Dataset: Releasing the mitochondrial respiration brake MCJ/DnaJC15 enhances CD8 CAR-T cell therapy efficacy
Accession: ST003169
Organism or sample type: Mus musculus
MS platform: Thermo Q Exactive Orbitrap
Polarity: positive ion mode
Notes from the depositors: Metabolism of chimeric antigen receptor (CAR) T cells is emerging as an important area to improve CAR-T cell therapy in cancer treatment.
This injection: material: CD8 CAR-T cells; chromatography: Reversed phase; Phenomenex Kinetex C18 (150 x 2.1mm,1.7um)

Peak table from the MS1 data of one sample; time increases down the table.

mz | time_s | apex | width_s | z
69.994 | 241 | 4.6e4 | 4 | -
170.961 | 241 | 3.7e4 | 2 | -
709.935 | 241 | 4.4e5 | 9 | -
827.755 | 241 | 1.2e5 | 5 | 3
712.507 | 241 | 1.1e5 | 3 | -
323.926 | 241 | 4.8e4 | 2 | -
828.257 | 241 | 2.2e5 | 6 | -
621.444 | 241 | 2.1e5 | 8 | -
797.415 | 241 | 1.0e5 | 2 | -
138.480 | 241 | 6.9e4 | 8 | -
111.541 | 241 | 6.0e4 | 4 | -
659.749 | 241 | 5.9e4 | 2 | -
281.248 | 241 | 4.4e4 | 3 | -
238.943 | 241 | 4.0e4 | 2 | -
131.022 | 241 | 3.9e4 | 2 | -
621.193 | 241 | 2.5e5 | 7 | 2
709.649 | 241 | 1.4e5 | 7 | 1
621.068 | 241 | 1.4e5 | 4 | -
618.074 | 241 | 8.6e4 | 2 | -
709.792 | 242 | 3.1e5 | 8 | -
710.364 | 242 | 1.9e5 | 7 | -
468.918 | 242 | 1.2e5 | 7 | -
562.299 | 242 | 9.9e4 | 7 | -
562.099 | 242 | 8.2e4 | 7 | -
125.530 | 242 | 6.0e4 | 6 | -
103.032 | 242 | 4.9e4 | 5 | -
617.948 | 242 | 5.7e4 | 3 | -
280.264 | 242 | 4.5e4 | 2 | -
154.486 | 242 | 4.3e4 | 2 | -
90.055 | 242 | 4.0e4 | 2 | -
621.319 | 242 | 2.8e5 | 2 | -
710.222 | 243 | 3.8e5 | 5 | -
621.570 | 243 | 1.9e5 | 4 | -
827.923 | 243 | 1.8e5 | 10 | -
706.370 | 243 | 1.0e5 | 3 | -
779.428 | 243 | 5.2e4 | 2 | -
156.991 | 243 | 5.1e5 | 2 | -
221.994 | 243 | 4.2e4 | 3 | -
385.347 | 243 | 3.9e4 | 21 | -
130.492 | 243 | 5.5e4 | 6 | -
352.937 | 243 | 3.6e4 | 2 | -
468.583 | 243 | 9.0e4 | 6 | -
325.921 | 243 | 4.6e4 | 5 | -
710.508 | 244 | 2.3e5 | 1 | -
712.220 | 244 | 7.0e4 | 2 | -
158.118 | 244 | 4.8e4 | 19 | -
341.937 | 244 | 4.5e4 | 3 | -
125.003 | 244 | 3.8e4 | 3 | -
167.107 | 244 | 3.8e4 | 2 | -
828.591 | 244 | 1.1e5 | 2 | -
706.083 | 244 | 1.1e5 | 6 | -
158.967 | 244 | 5.2e4 | 9 | -
273.949 | 244 | 4.4e4 | 2 | -
104.009 | 244 | 4.0e4 | 5 | -
154.992 | 244 | 6.6e4 | 2 | -
158.005 | 244 | 6.6e4 | 2 | -
111.541 | 244 | 4.5e4 | 11 | -
156.991 | 245 | 4.7e5 | 10 | -
98.008 | 245 | 4.2e4 | 3 | -
101.096 | 245 | 4.3e4 | 5 | -
224.992 | 245 | 3.8e4 | 10 | -
145.035 | 245 | 8.5e5 | 10 | -
712.363 | 245 | 1.1e5 | 3 | -
97.969 | 245 | 4.6e4 | 8 | -
828.758 | 245 | 9.5e4 | 7 | -
346.933 | 245 | 5.9e4 | 3 | -
830.756 | 245 | 5.8e4 | 4 | -
74.034 | 245 | 3.7e4 | 4 | -
117.530 | 246 | 5.2e4 | 5 | -
286.997 | 246 | 5.0e4 | 9 | -
200.033 | 246 | 4.8e4 | 10 | -
185.023 | 246 | 4.4e4 | 18 | -
192.922 | 246 | 6.1e4 | 8 | -
107.020 | 246 | 4.2e4 | 2 | -
181.988 | 247 | 8.1e4 | 4 | -
213.435 | 247 | 5.5e4 | 12 | -
153.091 | 247 | 3.7e4 | 2 | -
112.520 | 247 | 1.9e5 | 4 | -
352.937 | 247 | 4.9e4 | 2 | -
90.055 | 247 | 4.4e4 | 9 | -
420.042 | 247 | 8.2e4 | 8 | -
168.484 | 247 | 5.9e4 | 12 | -
342.972 | 247 | 4.9e4 | 7 | -
148.958 | 247 | 4.0e4 | 8 | -
348.947 | 247 | 3.8e4 | 3 | -
94.546 | 248 | 1.6e5 | 2 | -
350.933 | 248 | 1.1e5 | 11 | -
331.885 | 248 | 5.7e4 | 8 | -
293.855 | 248 | 5.6e4 | 11 | -
131.055 | 248 | 4.8e4 | 4 | -
122.547 | 248 | 4.0e5 | 6 | -
277.965 | 248 | 7.9e4 | 16 | -
336.456 | 248 | 6.4e4 | 8 | -
274.930 | 248 | 4.4e4 | 19 | -
245.993 | 248 | 4.3e4 | 3 | -
325.921 | 248 | 4.3e4 | 5 | -
280.264 | 248 | 4.1e4 | 54 | -
99.014 | 248 | 5.6e5 | 2 | -
128.971 | 248 | 1.1e5 | 19 | -
361.616 | 248 | 7.5e4 | 3 | -
104.542 | 248 | 3.6e4 | 6 | -
227.983 | 248 | 5.6e5 | 16 | -
321.987 | 248 | 1.8e5 | 9 | 2
190.993 | 248 | 1.1e5 | 25 | -
125.964 | 248 | 4.5e4 | 8 | -
67.996 | 248 | 4.4e4 | 6 | -
100.112 | 248 | 4.1e4 | 19 | -
119.523 | 248 | 3.9e4 | 2 | -
165.991 | 248 | 3.8e4 | 6 | -
170.469 | 249 | 1.0e5 | 6 | -
371.446 | 249 | 9.1e4 | 4 | -
113.071 | 249 | 6.0e4 | 10 | -
149.956 | 249 | 2.5e5 | 13 | -
147.971 | 249 | 2.5e5 | 12 | -
288.919 | 249 | 7.7e4 | 14 | -
359.938 | 249 | 7.4e4 | 12 | -
335.933 | 249 | 4.2e4 | 3 | -
145.035 | 249 | 9.8e5 | 1 | -
91.028 | 249 | 2.0e5 | 15 | -
177.975 | 249 | 5.9e4 | 16 | -
225.987 | 249 | 5.9e4 | 8 | -
156.966 | 250 | 9.2e5 | 12 | 1
137.988 | 250 | 6.9e5 | 6 | -
184.961 | 250 | 2.4e5 | 23 | -
336.935 | 250 | 6.4e4 | 4 | -
375.291 | 250 | 5.5e4 | 2 | -
306.892 | 250 | 4.9e4 | 16 | -
125.530 | 250 | 4.3e4 | 5 | -
109.101 | 250 | 4.1e4 | 4 | -
449.814 | 250 | 4.0e4 | 11 | -
114.972 | 250 | 4.9e5 | 6 | -
236.939 | 250 | 3.8e5 | 26 | -
204.967 | 250 | 3.4e5 | 20 | -
169.977 | 250 | 2.9e5 | 15 | -
217.998 | 250 | 2.3e5 | 13 | -
258.887 | 250 | 2.0e5 | 14 | -
172.996 | 250 | 1.4e5 | 18 | -
217.003 | 250 | 1.4e5 | 17 | -
249.970 | 250 | 6.5e4 | 8 | -
172.990 | 250 | 4.3e4 | 11 | -
193.122 | 250 | 3.7e4 | 3 | -
606.920 | 250 | 1.3e5 | 16 | -
299.913 | 250 | 1.1e5 | 20 | -
155.987 | 250 | 3.6e4 | 12 | -
301.888 | 250 | 3.6e4 | 4 | -
254.949 | 250 | 1.1e5 | 24 | -
200.988 | 250 | 1.0e5 | 12 | -
175.977 | 250 | 9.7e4 | 20 | -
190.003 | 250 | 9.3e4 | 14 | -
190.988 | 250 | 4.9e4 | 12 | -
197.993 | 251 | 2.6e5 | 15 | -
303.884 | 251 | 2.6e5 | 14 | -
169.998 | 251 | 1.9e5 | 18 | -
158.006 | 251 | 6.5e4 | 2 | -
160.960 | 251 | 5.9e4 | 14 | -
135.992 | 251 | 5.3e4 | 8 | -
130.492 | 251 | 4.4e4 | 3 | -
128.951 | 251 | 2.4e5 | 21 | -
174.977 | 251 | 9.4e4 | 12 | -
238.928 | 251 | 5.3e4 | 18 | -
127.075 | 251 | 4.2e4 | 8 | -
137.988 | 251 | 6.4e5 | 2 | 1
114.972 | 251 | 5.3e5 | 11 | -
203.972 | 251 | 5.3e4 | 12 | -
202.971 | 251 | 3.8e4 | 2 | -
117.935 | 251 | 1.5e5 | 19 | -
357.448 | 251 | 1.2e5 | 7 | -
158.957 | 251 | 1.0e5 | 5 | -
201.008 | 251 | 9.8e4 | 17 | -
181.988 | 251 | 7.9e4 | 14 | -
159.958 | 251 | 6.3e4 | 11 | -
103.032 | 251 | 4.6e4 | 4 | -
237.221 | 251 | 4.1e4 | 3 | -
301.474 | 252 | 2.4e5 | 19 | -
96.961 | 252 | 1.6e5 | 18 | -
187.960 | 252 | 1.6e5 | 18 | -
171.101 | 252 | 3.8e4 | 4 | -
169.122 | 252 | 3.7e4 | 4 | -
68.993 | 252 | 4.1e5 | 2 | -
145.929 | 252 | 9.2e4 | 10 | -
92.504 | 252 | 5.9e4 | 10 | -
337.936 | 252 | 5.7e4 | 2 | -
177.973 | 252 | 4.7e4 | 15 | -
187.957 | 252 | 1.0e5 | 14 | -
228.986 | 252 | 4.1e4 | 13 | -
341.937 | 252 | 3.7e4 | 3 | -
280.961 | 253 | 5.1e4 | 5 | -
348.071 | 253 | 3.7e4 | 2 | -
119.029 | 253 | 5.2e4 | 2 | -
294.863 | 253 | 8.8e4 | 25 | -
208.944 | 253 | 7.7e4 | 24 | -
148.977 | 253 | 7.7e5 | 17 | 1
99.014 | 253 | 6.4e5 | 7 | -
172.993 | 253 | 8.7e4 | 16 | -
357.951 | 253 | 4.0e4 | 4 | -
108.015 | 253 | 3.9e4 | 2 | -
251.939 | 253 | 3.8e4 | 2 | -
114.559 | 253 | 3.7e4 | 2 | -
99.512 | 254 | 1.2e6 | 5 | -
74.060 | 254 | 4.4e4 | 10 | -
98.016 | 254 | 4.1e4 | 4 | -
494.812 | 254 | 4.4e4 | 12 | -
101.010 | 254 | 4.4e4 | 4 | -
248.931 | 254 | 9.4e4 | 31 | -
345.461 | 254 | 8.9e4 | 3 | -
146.961 | 254 | 4.5e4 | 14 | -
302.896 | 254 | 4.1e4 | 11 | -
260.924 | 254 | 6.9e4 | 15 | -
135.945 | 254 | 6.1e4 | 22 | -
117.530 | 254 | 4.7e4 | 5 | -
359.459 | 254 | 4.3e4 | 6 | -
408.788 | 254 | 3.9e4 | 2 | -
108.518 | 254 | 3.7e4 | 3 | -
156.991 | 255 | 2.6e5 | 7 | -
275.889 | 255 | 1.4e5 | 16 | -
132.066 | 255 | 3.8e4 | 7 | -
115.964 | 255 | 3.5e5 | 7 | -
210.933 | 255 | 3.7e4 | 11 | -
188.960 | 255 | 4.5e4 | 16 | -
135.081 | 256 | 4.1e4 | 3 | -
104.542 | 256 | 4.9e4 | 5 | -
98.016 | 256 | 4.7e4 | 4 | -
158.964 | 256 | 2.2e5 | 1 | -
158.966 | 256 | 8.5e4 | 2 | -
158.006 | 256 | 7.0e4 | 4 | -
214.004 | 256 | 6.1e4 | 12 | -
101.012 | 256 | 3.9e4 | 5 | -
131.974 | 257 | 4.5e5 | 6 | -
68.993 | 257 | 4.1e5 | 4 | -
91.028 | 257 | 1.9e5 | 6 | -
189.008 | 257 | 6.4e4 | 18 | -
289.966 | 257 | 6.3e4 | 22 | -
156.966 | 257 | 7.7e5 | 13 | -
184.986 | 257 | 3.5e5 | 1 | -
161.050 | 257 | 1.1e5 | 51 | -
165.994 | 257 | 3.9e4 | 12 | -
157.999 | 257 | 3.7e4 | 7 | -
73.532 | 258 | 5.2e5 | 6 | -
246.935 | 258 | 8.0e4 | 25 | -
150.014 | 258 | 7.5e5 | 3 | -
304.892 | 258 | 2.5e5 | 29 | -
351.277 | 258 | 1.1e5 | 3 | -
158.957 | 258 | 9.3e4 | 4 | -
94.547 | 258 | 8.4e4 | 6 | -
125.986 | 258 | 7.3e5 | 12 | -
112.520 | 258 | 1.1e5 | 1 | -
131.967 | 258 | 5.0e4 | 22 | -
98.016 | 258 | 3.9e4 | 1 | -
119.029 | 258 | 6.2e4 | 2 | -
158.007 | 258 | 4.2e4 | 6 | -
112.976 | 258 | 3.9e4 | 22 | -
184.986 | 259 | 3.4e5 | 2 | -
335.933 | 259 | 5.8e4 | 10 | -
111.023 | 259 | 5.1e4 | 6 | -
99.513 | 259 | 1.0e6 | 1 | -
119.029 | 259 | 6.1e4 | 3 | -
99.014 | 260 | 7.6e5 | 5 | -
158.957 | 260 | 7.8e4 | 6 | -
158.968 | 260 | 4.1e4 | 8 | -
184.986 | 260 | 3.5e5 | 3 | -
160.966 | 261 | 7.2e4 | 7 | -
157.013 | 261 | 3.7e4 | 13 | -
143.040 | 261 | 1.0e6 | 19 | -
201.991 | 261 | 5.7e4 | 33 | -
158.118 | 261 | 3.9e4 | 11 | -
158.007 | 261 | 3.7e4 | 2 | -
276.897 | 261 | 2.2e5 | 35 | -
158.957 | 261 | 1.1e5 | 7 | -
328.915 | 261 | 5.0e4 | 30 | -
189.959 | 261 | 3.8e4 | 4 | -
156.991 | 262 | 1.9e5 | 16 | -
98.016 | 262 | 4.3e4 | 2 | -
210.933 | 262 | 3.7e4 | 3 | -
348.947 | 262 | 3.7e4 | 5 | -
138.480 | 262 | 3.8e4 | 2 | -
114.972 | 262 | 4.3e5 | 2 | -
184.986 | 262 | 2.9e5 | 1 | 1
234.957 | 262 | 5.1e4 | 32 | -
110.024 | 262 | 3.8e4 | 5 | -
130.008 | 263 | 1.1e6 | 32 | -
90.507 | 263 | 6.2e5 | 4 | -
119.029 | 263 | 5.5e4 | 2 | -
77.001 | 263 | 4.0e4 | 14 | -
92.504 | 263 | 3.8e4 | 6 | -
131.974 | 263 | 5.1e5 | 12 | -
102.092 | 263 | 4.1e4 | 6 | -
171.102 | 264 | 4.2e4 | 6 | -
118.050 | 264 | 3.9e4 | 9 | -
99.512 | 264 | 1.2e6 | 6 | -
82.022 | 264 | 1.6e5 | 9 | -
154.486 | 264 | 3.8e4 | 1 | -
228.232 | 264 | 3.7e4 | 13 | -
184.986 | 264 | 3.4e5 | 12 | -
158.007 | 264 | 4.1e4 | 2 | -
199.996 | 265 | 2.2e5 | 12 | -
181.996 | 265 | 4.0e4 | 14 | -
91.028 | 265 | 2.0e5 | 14 | -
110.017 | 265 | 7.7e4 | 2 | -
157.998 | 265 | 4.1e4 | 4 | -
90.507 | 266 | 5.2e5 | 2 | -
98.014 | 266 | 1.1e5 | 1 | -
158.081 | 266 | 3.9e4 | 15 | -
335.933 | 266 | 3.7e4 | 7 | -
90.507 | 266 | 6.6e5 | 2 | -
99.014 | 267 | 8.2e5 | 6 | -
68.993 | 267 | 5.1e5 | 13 | -
112.520 | 267 | 8.4e4 | 2 | -
160.965 | 267 | 3.9e4 | 2 | -
115.964 | 267 | 2.4e5 | 2 | -
343.476 | 267 | 4.7e4 | 25 | -
160.965 | 267 | 4.1e4 | 2 | -
111.023 | 267 | 4.3e4 | 6 | -
441.189 | 268 | 4.7e4 | 24 | -
77.999 | 268 | 5.3e5 | 9 | -
158.957 | 268 | 5.1e4 | 3 | -
357.473 | 268 | 3.6e4 | 8 | -
251.939 | 268 | 4.5e4 | 15 | -
90.028 | 268 | 4.1e4 | 26 | -
115.964 | 269 | 2.2e5 | 11 | -
184.485 | 269 | 3.9e4 | 14 | -
158.957 | 270 | 5.5e4 | 7 | -
99.513 | 270 | 1.1e6 | 1 | -
158.005 | 270 | 1.2e5 | 2 | -
158.965 | 270 | 1.1e5 | 5 | -
228.232 | 270 | 4.0e4 | 5 | -
335.933 | 271 | 5.1e4 | 3 | -
99.014 | 271 | 8.0e5 | 4 | -
78.999 | 271 | 4.0e4 | 10 | -
125.986 | 272 | 6.2e5 | 17 | -
172.996 | 272 | 5.2e4 | 5 | -
157.999 | 272 | 4.6e4 | 5 | -
74.060 | 272 | 4.1e4 | 14 | -
345.274 | 272 | 4.2e4 | 11 | -
99.014 | 273 | 8.1e5 | 4 | -
131.974 | 273 | 4.2e5 | 17 | -
122.019 | 273 | 3.7e5 | 15 | -
112.520 | 273 | 6.2e4 | 6 | -
98.016 | 273 | 3.7e4 | 5 | -
99.513 | 274 | 1.2e6 | 1 | -
90.508 | 274 | 5.2e5 | 2 | -
68.993 | 274 | 4.9e5 | 3 | -
201.973 | 274 | 4.1e4 | 12 | -
181.996 | 275 | 5.6e4 | 4 | -
120.024 | 275 | 4.7e5 | 17 | -
158.957 | 275 | 4.9e4 | 5 | -
99.014 | 275 | 7.6e5 | 1 | -
68.993 | 275 | 4.2e5 | 4 | -
77.999 | 276 | 5.2e5 | 2 | -
119.029 | 276 | 6.3e4 | 6 | -
120.024 | 276 | 5.1e5 | 2 | -
183.988 | 276 | 1.4e5 | 1 | -
112.520 | 276 | 5.9e4 | 5 | -
91.009 | 276 | 4.7e4 | 16 | -
165.983 | 276 | 4.1e4 | 7 | -
82.537 | 277 | 9.7e5 | 28 | -
352.937 | 277 | 4.1e4 | 3 | -
99.014 | 277 | 7.3e5 | 3 | -
200.991 | 278 | 5.1e4 | 2 | -
157.999 | 278 | 5.0e4 | 5 | -
98.016 | 278 | 4.3e4 | 9 | -
157.999 | 278 | 5.2e4 | 10 | -
91.028 | 278 | 1.9e5 | 9 | -
119.029 | 279 | 5.5e4 | 3 | -
122.019 | 280 | 4.3e5 | 7 | -
158.005 | 280 | 1.4e5 | 1 | -
158.964 | 280 | 8.3e4 | 2 | -
99.014 | 280 | 7.0e5 | 3 | -
98.516 | 280 | 3.6e4 | 1 | -
115.964 | 280 | 1.6e5 | 4 | -
68.993 | 281 | 3.9e5 | 6 | -
143.040 | 282 | 1.1e6 | 13 | -
172.996 | 282 | 4.0e4 | 4 | -
200.991 | 282 | 4.6e4 | 5 | -
119.029 | 282 | 4.6e4 | 2 | -
158.957 | 282 | 3.8e4 | 5 | -
99.014 | 283 | 6.5e5 | 9 | -
99.514 | 283 | 5.2e4 | 2 | -
346.933 | 283 | 3.9e4 | 11 | -
112.519 | 284 | 4.2e4 | 3 | -
157.999 | 285 | 4.7e4 | 6 | -
171.102 | 285 | 4.0e4 | 5 | -
90.507 | 286 | 5.5e5 | 1 | -
158.965 | 287 | 6.6e4 | 10 | -
171.101 | 287 | 3.7e4 | 2 | -
159.969 | 289 | 6.9e5 | 37 | -
125.986 | 289 | 5.7e5 | 2 | -
171.101 | 289 | 3.9e4 | 1 | -
158.964 | 289 | 8.9e4 | 1 | -
323.926 | 289 | 4.9e4 | 3 | -
112.520 | 289 | 4.2e4 | 3 | -
119.029 | 290 | 5.2e4 | 11 | -
345.274 | 290 | 4.8e4 | 4 | -
157.999 | 291 | 4.7e4 | 7 | -
78.999 | 291 | 3.8e4 | 2 | -
159.969 | 292 | 6.5e5 | 9 | -
90.507 | 292 | 5.1e5 | 9 | -
157.999 | 292 | 5.4e4 | 3 | -
292.376 | 292 | 3.8e4 | 9 | -
99.513 | 294 | 1.1e6 | 1 | -
74.033 | 294 | 4.2e4 | 5 | -
173.081 | 298 | 3.9e4 | 8 | -
